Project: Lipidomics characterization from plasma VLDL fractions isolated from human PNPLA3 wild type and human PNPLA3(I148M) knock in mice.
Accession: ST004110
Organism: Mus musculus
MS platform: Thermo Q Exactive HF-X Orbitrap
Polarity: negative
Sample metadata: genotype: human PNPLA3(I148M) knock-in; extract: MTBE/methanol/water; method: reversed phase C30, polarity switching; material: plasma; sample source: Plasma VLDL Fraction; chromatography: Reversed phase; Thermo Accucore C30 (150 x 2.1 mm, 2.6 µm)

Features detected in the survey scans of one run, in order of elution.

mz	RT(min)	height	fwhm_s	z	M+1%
387.1645	21.46	8.4e4	7	-	-
269.1402	21.47	9.4e4	20	-	-
793.6301	21.47	8.9e4	22	-	-
544.9673	21.47	8.4e4	20	-	-
331.1129	21.47	8.2e4	13	-	-
440.4197	21.47	6.9e4	11	-	-
566.5608	21.47	6.7e4	19	-	-
317.9655	21.49	1.2e5	31	-	-
249.0141	21.49	1.0e5	12	-	-
248.9348	21.49	1.0e5	9	-	-
230.0416	21.49	1.0e5	32	-	-
490.8592	21.49	8.9e4	7	-	-
606.8490	21.49	8.6e4	34	-	-
622.8625	21.49	7.7e4	10	-	-
578.8694	21.49	7.3e4	6	-	-
574.8848	21.50	8.0e4	11	-	-
383.1190	21.50	5.2e4	7	-	-
798.6079	21.52	1.1e5	43	-	-
496.4824	21.52	8.2e4	6	-	-
249.0231	21.53	1.1e5	11	-	-
626.5808	21.53	7.0e4	7	-	-
399.1507	21.53	6.9e4	8	-	-
702.5888	21.55	8.0e4	20	-	-
457.1674	21.55	7.9e4	9	-	-
485.1626	21.56	8.8e4	10	-	-
854.9619	21.56	8.2e4	19	-	-
680.6657	21.56	7.6e4	16	-	-
443.1514	21.58	1.4e5	70	-	-
570.8910	21.58	9.6e4	17	-	-
201.1130	21.59	9.9e4	5	-	-
556.8715	21.59	9.6e4	19	-	-
286.1162	21.59	8.3e4	23	-	-
215.1281	21.59	8.3e4	18	-	-
584.9059	21.59	7.8e4	16	-	-
439.8890	21.61	8.8e4	36	-	-
514.8936	21.61	8.3e4	13	-	-
253.0892	21.61	8.1e4	12	-	-
315.1426	21.61	7.8e4	28	-	-
267.0106	21.61	7.0e4	7	-	-
229.9375	21.61	6.3e4	8	-	-
